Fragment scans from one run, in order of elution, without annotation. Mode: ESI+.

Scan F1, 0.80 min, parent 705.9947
644.0107 100
645.0084 10
375.8343 10
530.2066 10
602.0239 9
496.9830 8
582.8287 8
290.9922 8
362.7113 8
373.9570 7

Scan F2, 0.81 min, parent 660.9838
485.1753 100
545.5546 72
359.3260 70
660.9739 70
386.0007 66
420.9896 64
581.3963 60
560.3484 55
565.7297 55
590.5046 55

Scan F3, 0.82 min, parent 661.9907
659.9831 100
622.0331 29
661.9885 13
149.0170 12
641.0189 10
372.9602 9
543.3533 8
557.8504 8
564.7062 8
658.5489 8

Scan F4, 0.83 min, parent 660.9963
660.9890 100
366.9485 38
617.7698 36
496.8880 30
445.8843 26
507.8425 24
648.9977 24
654.6139 24
602.7920 21
400.8610 20

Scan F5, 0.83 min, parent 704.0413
644.0103 100
643.9470 15
645.0152 10
601.9963 9
579.4213 9
542.7482 8
139.0742 8
84.9596 8
631.3798 8
667.0104 8

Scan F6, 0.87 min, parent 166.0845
120.0796 100
166.0874 54
84.9592 41
125.9842 17
118.9482 13
149.0856 8
131.0495 8
136.9412 8
121.0856 7
147.9917 7

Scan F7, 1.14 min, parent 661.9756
659.9874 100
558.0151 14
661.9771 12
455.9800 8
112.1185 7
640.8491 7
571.2173 6
260.9867 6
545.7714 6
501.7484 5

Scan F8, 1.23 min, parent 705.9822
644.0156 100
705.9814 30
645.0193 13
582.0072 10
665.9717 6
235.0290 6
602.0209 5
634.6015 5
388.7685 5
560.7404 5

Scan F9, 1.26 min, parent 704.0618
644.0161 100
84.0828 20
602.0197 15
548.2125 13
398.9694 12
645.0126 11
86.0956 10
388.9702 9
518.0004 9
685.0775 9

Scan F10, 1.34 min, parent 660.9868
228.9138 100
523.1373 74
556.8223 72
398.8113 62
474.9474 62
561.8033 62
295.1902 59
462.4116 54
225.9243 51
604.9409 46

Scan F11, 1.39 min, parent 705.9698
644.0017 100
645.0196 36
520.8799 14
410.8224 11
646.0037 10
603.0334 10
582.0027 9
287.8999 9
538.4319 9
560.9966 9

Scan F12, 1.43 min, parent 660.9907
620.7341 100
647.7529 91
444.8861 82
478.9649 82
520.0082 79
448.9309 76
581.9744 76
493.0989 70
140.0641 67
552.8687 67

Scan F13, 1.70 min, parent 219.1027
217.1014 100
219.1060 47
194.9424 45
194.9890 19
187.9201 18

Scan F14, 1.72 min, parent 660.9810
485.4222 100
516.7855 80
419.1902 73
217.0973 70
576.0715 70
200.9254 68
354.9640 68
639.8114 63
354.9458 57
621.9577 57

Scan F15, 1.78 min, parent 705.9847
644.0156 100
705.9759 32
645.0288 12
602.0427 10
264.9977 10
352.1322 9
359.9120 9
677.1846 8
582.0168 7
666.7938 7

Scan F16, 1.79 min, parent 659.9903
659.9855 100
406.9763 13
560.2823 12
549.3198 10
640.6703 9
614.0159 8
550.3293 7
560.7690 6
597.8187 6
431.0818 6

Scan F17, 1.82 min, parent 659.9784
659.9871 100
379.0430 11
288.0357 10
302.8919 10
547.9608 10
154.0570 10
209.0569 9
399.7863 9
636.6655 8
641.0237 8

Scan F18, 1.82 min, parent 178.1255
119.0476 100
150.0156 34
148.0217 14
136.9547 13
167.0078 13
91.0522 13
158.9548 13
150.9997 10

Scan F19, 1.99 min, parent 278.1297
259.1144 100
278.1319 47
260.1118 24
255.1602 11
220.0673 11
191.0721 9
273.0221 9
204.9274 9
156.9490 8
261.1291 6

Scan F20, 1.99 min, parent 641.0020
342.0254 100
514.6139 100
570.7896 97
269.9977 85
579.1172 82
602.0186 82
287.8738 79
444.8730 79
434.0723 76
222.9705 73

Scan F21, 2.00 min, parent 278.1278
259.1146 100
278.1318 44
154.0953 9
83.0883 9
266.0003 8
173.8752 7
199.0567 7
167.0146 7
105.0687 7
236.9875 6

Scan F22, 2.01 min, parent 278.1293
259.1148 100
278.1320 37
260.1176 20
136.0766 8
251.0759 5
168.8623 5
261.9341 5
274.1360 4
216.0877 4

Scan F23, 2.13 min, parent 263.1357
261.1294 100
263.1348 37
108.0587 4

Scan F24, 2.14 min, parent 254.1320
239.1484 100
133.0857 43
89.0592 28
103.0399 12
207.1225 12
131.0714 11
104.0399 7
235.1143 7
121.0847 5
195.1235 5

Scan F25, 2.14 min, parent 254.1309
239.1476 100
89.0595 42
133.0869 32
103.0399 32
207.1236 11
177.1103 11
121.0845 8
103.0728 7
131.0729 6
151.0945 5

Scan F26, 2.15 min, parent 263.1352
261.1305 100
263.1368 33

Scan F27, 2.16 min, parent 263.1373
261.1316 100
263.1359 30

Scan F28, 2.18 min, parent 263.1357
261.1311 100
263.1368 20

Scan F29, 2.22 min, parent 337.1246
337.1245 100
317.1152 35
335.1307 21
318.1214 11
202.9770 10
335.0987 9
319.3670 8
321.2092 8
331.0574 8
99.9820 8

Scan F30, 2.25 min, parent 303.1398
303.1384 100
299.1648 8
235.0486 7
301.1845 7
164.0917 7
236.2021 7
220.9469 6
271.1140 6
262.9026 6
275.0755 5

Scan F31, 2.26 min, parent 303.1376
303.1404 100
217.9922 8
219.9453 8
258.9445 7
156.9794 6
202.0119 6
284.1736 5
278.9405 5
107.0692 5
212.9873 5

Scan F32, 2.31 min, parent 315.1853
279.1432 100
191.0920 36
103.0410 33
147.0638 26
133.0848 19
297.1520 18
263.1508 15
280.1376 13
281.1569 11
148.0701 11

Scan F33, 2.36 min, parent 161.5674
139.0517 100
126.0435 51
148.0580 43
145.0179 39
137.9848 31
139.9745 30
113.0373 21
84.9358 16
135.0535 16
136.1062 16

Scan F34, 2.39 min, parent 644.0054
644.0062 100
641.0045 20
464.4257 11
240.8712 11
602.0109 9
144.0722 9
300.0175 7
411.9295 7
461.1510 7
602.2020 6

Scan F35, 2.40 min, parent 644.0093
644.0141 100
641.0043 24
602.0247 15
325.9729 9
526.1418 8
562.0139 8
286.9760 8
345.2110 8
638.3929 8
577.7383 7

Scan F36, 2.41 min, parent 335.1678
335.1683 100
333.1146 53
303.1398 44
227.2090 5
275.1072 4
304.1388 4
195.0533 4
270.9153 3
314.0116 3
332.2127 3

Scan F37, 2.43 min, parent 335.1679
335.1671 100
303.1406 29
333.1085 11
304.1363 5
206.9817 5
287.0906 5
218.9448 4
117.9771 4
246.0503 3
193.0893 3

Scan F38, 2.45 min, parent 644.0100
644.0151 100
602.0135 14
628.9479 13
506.2393 11
597.2934 11
619.9712 11
351.9524 11
618.7702 11
641.0278 11
513.8315 9

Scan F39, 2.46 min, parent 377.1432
377.1414 100
203.9764 9
333.1127 8
315.1532 8
275.1056 7
243.1221 6
245.0611 5
330.9798 5
331.9564 4
375.1885 4

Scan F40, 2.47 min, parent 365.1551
363.1617 100
365.1576 34

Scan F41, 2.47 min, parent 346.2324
327.2013 100
89.0597 43
133.0856 38
328.2052 30
177.1122 17
134.0894 7
221.1383 6
329.2049 6
90.0636 4
283.1750 4

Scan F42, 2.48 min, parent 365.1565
363.1619 100
365.1564 36

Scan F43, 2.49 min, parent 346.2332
327.2010 100
89.0596 53
133.0856 46
328.2040 33
177.1116 16
344.2291 8
329.2089 6
221.1366 5
134.0888 5
283.1740 4

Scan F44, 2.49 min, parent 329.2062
327.2011 100
133.0855 97
89.0594 89
177.1125 40
283.1749 9
134.0896 8
239.1484 8
221.1355 5
90.0633 5

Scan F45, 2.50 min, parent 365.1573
363.1622 100
365.1587 19
305.1573 8

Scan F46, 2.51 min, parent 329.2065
133.0853 100
89.0598 94
327.2012 89
177.1123 48
134.0900 12
283.1727 9
329.2064 7
221.1397 7
90.0623 6
239.1475 6

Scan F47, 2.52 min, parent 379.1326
377.1421 100
379.1327 55
319.1378 17

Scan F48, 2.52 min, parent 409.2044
409.2047 100
391.1879 14
365.1451 12
392.2044 9
407.1796 4
396.4049 3
321.1249 3
207.0636 3
366.1381 3
274.1575 2

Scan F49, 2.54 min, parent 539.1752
539.1693 100
419.2177 13
125.0043 9
301.0740 7
127.0706 6
328.7879 6
381.8443 6
536.2230 6
482.5690 6
282.1491 5

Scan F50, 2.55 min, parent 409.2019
409.2028 100
391.1885 30
407.1842 24
264.9646 9
357.2177 9
156.1051 8
315.8625 8
134.9225 7
366.6692 7
368.1223 7

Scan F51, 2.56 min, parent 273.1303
273.1309 100
135.1774 11
259.0135 10
233.1032 9
193.0232 8
212.0579 8
182.9939 8
255.0967 7
213.1185 7
126.0401 6

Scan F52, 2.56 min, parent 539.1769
539.1724 100
419.2236 34
345.0382 10
484.9833 9
98.9859 9
151.0328 9
356.8053 9
463.5297 8
498.0171 8
435.2168 8

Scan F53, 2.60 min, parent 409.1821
407.1884 100
409.1824 31

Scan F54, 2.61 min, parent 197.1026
197.1018 100
147.0515 29
175.0835 24
192.0744 8
149.0402 7
156.9669 7
192.9202 6
131.0670 6
142.9645 5
168.9749 5

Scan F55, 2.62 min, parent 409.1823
407.1891 100
409.1856 30
349.1807 5

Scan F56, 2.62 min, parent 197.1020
197.1017 100
175.0890 38
131.0647 26
191.0759 20
148.0533 15
173.0644 11
192.0788 11
154.9729 11
85.0111 8
165.0609 8

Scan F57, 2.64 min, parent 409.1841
407.1888 100
409.1852 15
349.1838 10

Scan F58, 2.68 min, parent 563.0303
293.0135 100
294.0141 14
295.0111 13
481.2583 10
311.0237 8

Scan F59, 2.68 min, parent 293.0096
293.0128 100
123.0807 12
195.9768 10
273.9682 9
282.0671 8
239.0686 7
209.1340 7
220.9487 7
273.0829 7
137.0019 5

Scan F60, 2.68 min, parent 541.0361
271.0312 100
156.0114 55
272.0374 16
273.0268 7
116.0273 6
92.0490 4

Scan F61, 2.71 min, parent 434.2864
415.2533 100
133.0858 37
432.2798 33
89.0595 29
416.2577 25
177.1119 22
417.2593 6
221.1375 5

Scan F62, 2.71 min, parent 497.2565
497.2550 100
453.1982 85
479.2462 68
189.0450 28
297.8477 16
495.2383 15
251.0825 12
454.2116 10
277.0922 9
201.0504 8

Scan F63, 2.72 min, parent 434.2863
415.2532 100
133.0855 35
432.2796 34
89.0597 27
416.2568 26
177.1116 21
221.1381 7
417.2584 6

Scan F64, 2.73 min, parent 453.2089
451.2147 100
453.2109 51

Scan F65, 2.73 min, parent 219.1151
219.1156 100
191.0768 21
217.0984 17
197.1041 12
147.0513 11
140.0699 9
129.0428 7
167.0877 7
154.9394 7
176.0925 6

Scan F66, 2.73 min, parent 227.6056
205.0905 100
207.0552 45
183.0795 33
189.0407 27
161.0637 20
163.0281 14
181.0370 11
132.0898 10
89.0594 10
139.0507 10

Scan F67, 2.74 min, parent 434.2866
415.2541 100
133.0857 34
432.2806 32
89.0598 28
416.2578 24
177.1120 19
221.1383 6
417.2596 5

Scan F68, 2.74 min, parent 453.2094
451.2158 100
453.2111 28
393.2098 6

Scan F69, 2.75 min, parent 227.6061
205.0919 100
183.0801 36
189.0444 24
161.0671 22
207.0507 21
181.0365 20
145.0178 19
196.0928 19
79.9081 13
163.0267 13

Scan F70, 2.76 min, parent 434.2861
415.2538 100
89.0598 41
133.0858 40
432.2801 33
416.2583 21
177.1121 18
221.1384 7
327.2016 5
417.2642 4

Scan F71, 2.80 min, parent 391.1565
391.1564 100
319.1400 14
133.0788 5
227.1861 4
185.0766 4
251.0869 4
388.1371 4
341.2623 3
360.0040 3
371.2240 3

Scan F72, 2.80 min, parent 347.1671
347.1690 100
345.1554 26
324.0134 10
239.0212 5
142.9490 5
267.0990 5
290.9102 5
118.0628 4
293.1397 4
294.9531 4

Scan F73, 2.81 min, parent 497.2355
495.2414 100
497.2359 63

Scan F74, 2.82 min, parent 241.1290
241.1292 100
147.0535 24
191.0780 19
217.0952 17
144.0724 12
175.0920 7
134.9779 7
153.0773 7
131.0594 7
139.0475 7

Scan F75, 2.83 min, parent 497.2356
495.2414 100
497.2369 48

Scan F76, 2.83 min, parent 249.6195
227.1039 100
207.0542 33
233.0685 28
205.0896 27
183.0784 23
163.0254 17
161.0677 14
145.0170 14
139.0496 14
196.0836 13

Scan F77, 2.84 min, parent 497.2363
495.2409 100
497.2378 21
437.2365 7

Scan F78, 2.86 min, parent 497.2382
495.2412 100
437.2355 12
497.2422 11

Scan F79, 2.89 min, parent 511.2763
509.2210 100
511.2686 43
451.2116 11
393.2128 4

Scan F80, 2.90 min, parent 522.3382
520.3329 100
503.3059 97
133.0857 37
89.0596 31
504.3092 24
177.1116 19
221.1384 6
522.3385 5
505.3127 5

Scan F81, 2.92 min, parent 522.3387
503.3067 100
520.3331 97
133.0857 33
89.0597 30
504.3098 22
177.1121 21
221.1380 7
505.3123 5
522.3381 5
265.1642 4

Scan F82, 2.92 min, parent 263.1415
263.1410 100
144.0703 11
147.0500 9
217.0899 8
89.0580 8
166.0820 8
131.0641 6
193.0703 6
129.0380 6
191.0839 5

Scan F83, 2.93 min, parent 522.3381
503.3060 100
520.3328 93
89.0597 48
133.0857 46
504.3096 23
177.1122 23
221.1391 8
522.3408 5
505.3120 5

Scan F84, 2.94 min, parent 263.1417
263.1407 100
145.0717 21
191.0790 20
219.1158 19
261.1090 17
166.0887 12
217.0881 12
261.0547 12
121.0372 10
154.0718 10

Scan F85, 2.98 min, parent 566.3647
564.3585 100
547.3321 64
133.0859 32
89.0596 32
177.1115 15
548.3348 15
566.3650 6
221.1370 5
549.3382 5

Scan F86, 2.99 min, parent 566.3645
564.3589 100
547.3323 65
133.0858 26
89.0596 23
548.3353 17
177.1119 13
566.3653 6
221.1372 4

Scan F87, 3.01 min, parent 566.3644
564.3593 100
547.3328 65
133.0858 25
89.0597 20
548.3354 15
177.1119 11
566.3649 6

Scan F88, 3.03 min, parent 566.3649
564.3586 100
547.3326 63
89.0597 35
133.0858 33
548.3352 16
177.1119 14
566.3673 5

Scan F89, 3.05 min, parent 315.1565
315.1559 100
89.0584 12
271.1337 8
277.0956 8
196.0860 6
293.1421 5
145.0180 5
133.0914 5
188.1051 4
166.0943 3

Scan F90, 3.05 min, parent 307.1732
307.1706 100
89.0596 93
144.0726 43
166.0849 37
133.0914 27
191.0771 24
177.1094 24
188.1033 21
131.0698 19
221.1421 18

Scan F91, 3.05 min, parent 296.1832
89.0596 100
133.0850 64
177.1133 36
124.0804 34
80.0539 27
102.0669 20
199.1224 11
155.0995 7
134.0904 7
146.0925 6

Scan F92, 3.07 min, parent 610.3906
608.3853 100
591.3591 42
133.0857 20
89.0596 17
592.3613 13
177.1118 9
610.3909 6

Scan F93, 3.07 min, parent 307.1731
307.1691 100
89.0601 63
144.0764 48
166.0893 38
133.0852 31
188.1026 27
217.0943 12
261.1167 11
177.1152 11
129.0390 10

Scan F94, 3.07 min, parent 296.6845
133.0852 100
89.0595 81
177.1125 30
102.0669 26
124.0834 16
155.0999 14
221.1360 14
146.0907 6
134.0882 6
90.0627 5

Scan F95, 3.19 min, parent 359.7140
89.0595 100
133.0845 63
351.2004 54
166.0893 53
188.1027 44
177.1124 42
144.0778 35
232.1314 26
210.1161 21
351.7018 19

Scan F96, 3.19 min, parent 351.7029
89.0596 100
133.0854 71
144.0771 68
166.0889 53
177.1129 32
188.1041 29
351.6992 19
210.1182 17
221.1382 14
232.1331 8

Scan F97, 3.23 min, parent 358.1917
89.0597 100
133.0851 55
166.0897 31
210.1199 27
103.0402 26
144.0783 26
351.1993 25
340.2078 21
155.1005 16
177.1116 15

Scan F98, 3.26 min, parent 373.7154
89.0592 100
166.0909 54
144.0777 46
133.0851 45
188.1018 23
177.1108 22
210.1156 19
232.1259 8
373.7139 6
221.1390 6

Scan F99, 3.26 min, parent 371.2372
89.0595 100
133.0857 92
177.1121 42
102.0678 20
155.1004 19
221.1389 16
188.1023 15
166.0879 14
80.0542 11
124.0797 11

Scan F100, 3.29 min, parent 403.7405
89.0597 100
133.0858 91
395.2314 63
177.1112 49
188.1023 45
166.0881 45
144.0789 33
210.1158 30
384.2385 27
254.1464 24

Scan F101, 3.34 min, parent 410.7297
89.0590 100
103.0406 93
133.0844 77
177.1095 57
166.0907 45
188.1024 36
410.7241 34
232.1293 32
402.2162 31
250.1442 30

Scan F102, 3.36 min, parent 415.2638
89.0599 100
133.0858 95
177.1124 61
413.2085 36
221.1371 25
406.2453 15
199.1260 14
166.0906 13
155.1001 12
413.7100 12

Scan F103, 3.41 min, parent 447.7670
133.0855 100
89.0593 97
439.2570 62
188.1040 55
166.0909 51
177.1125 47
210.1155 43
232.1283 30
254.1422 30
221.1415 27

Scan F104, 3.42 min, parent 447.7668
133.0857 100
89.0606 95
439.2569 73
177.1124 58
166.0898 48
221.1393 44
188.1024 35
210.1154 31
439.7542 28
124.0833 21

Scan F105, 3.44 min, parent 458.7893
457.2331 100
133.0854 65
89.0598 64
177.1125 57
221.1399 25
188.1048 21
243.1496 19
199.1249 18
155.0992 17
166.0905 14

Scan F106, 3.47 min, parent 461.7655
89.0602 100
133.0844 93
177.1120 49
188.1038 38
166.0920 28
221.1416 25
232.1294 17
254.1440 16
80.0565 12
87.0427 12

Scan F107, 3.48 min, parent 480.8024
89.0595 100
133.0851 85
479.2493 84
177.1117 64
221.1405 39
166.0898 16
199.1252 16
265.1642 12
144.0768 12
243.1523 12

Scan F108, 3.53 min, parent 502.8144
133.0854 100
89.0592 99
501.2633 91
177.1121 77
221.1383 49
188.1012 22
199.1272 20
166.0917 19
155.0988 19
243.1490 18

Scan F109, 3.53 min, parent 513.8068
89.0598 100
133.0854 81
177.1107 61
505.2935 50
505.7907 43
513.8026 32
188.1047 28
503.3185 28
166.0931 27
254.1447 23

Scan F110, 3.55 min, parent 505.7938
89.0593 100
133.0856 99
177.1108 62
166.0910 41
221.1366 34
144.0746 31
243.1511 27
210.1165 27
188.1022 26
155.1023 24

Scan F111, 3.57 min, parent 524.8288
133.0858 100
89.0598 84
177.1119 69
523.2729 59
221.1384 39
166.0904 27
144.0767 25
232.1292 25
199.1258 19
188.1031 18

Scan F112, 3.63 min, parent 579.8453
579.8413 100
89.0595 81
571.3312 80
133.0854 80
577.3652 44
571.8284 44
177.1113 39
568.8557 34
569.3576 32
577.8679 31

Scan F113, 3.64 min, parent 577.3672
133.0853 100
571.3282 71
89.0596 60
177.1127 56
568.8539 47
569.3566 45
188.1013 33
577.3707 30
571.8363 29
276.1557 27

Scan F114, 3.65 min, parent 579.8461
579.8456 100
133.0856 98
89.0594 89
571.3304 61
177.1126 40
568.8539 35
144.0767 28
569.3503 25
175.0944 23
571.8268 22

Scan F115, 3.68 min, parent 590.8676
133.0857 100
89.0590 78
177.1118 65
589.3137 53
221.1374 31
166.0897 30
254.1429 16
144.0742 13
199.1237 12
87.0428 12

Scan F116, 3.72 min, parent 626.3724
623.0323 100
89.0602 28
133.0855 24
624.0306 20
177.1102 16
623.8709 14
615.3611 8
624.3716 8
199.1281 8
245.9386 8

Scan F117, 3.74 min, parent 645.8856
645.8827 100
89.0596 56
133.0855 52
643.4114 30
643.9100 29
637.3726 25
177.1112 21
634.8918 20
637.8746 19
635.3909 16

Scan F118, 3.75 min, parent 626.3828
623.0308 100
624.0362 30
133.0850 22
177.1120 17
89.0583 13
541.0079 7
199.1254 6
246.9199 4

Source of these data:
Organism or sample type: Homo sapiens
MS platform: maXis
Study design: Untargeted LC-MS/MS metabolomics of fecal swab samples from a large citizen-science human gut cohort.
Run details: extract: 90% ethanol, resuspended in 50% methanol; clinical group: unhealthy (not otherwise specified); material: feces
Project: AmericanGut3K dataset
Repository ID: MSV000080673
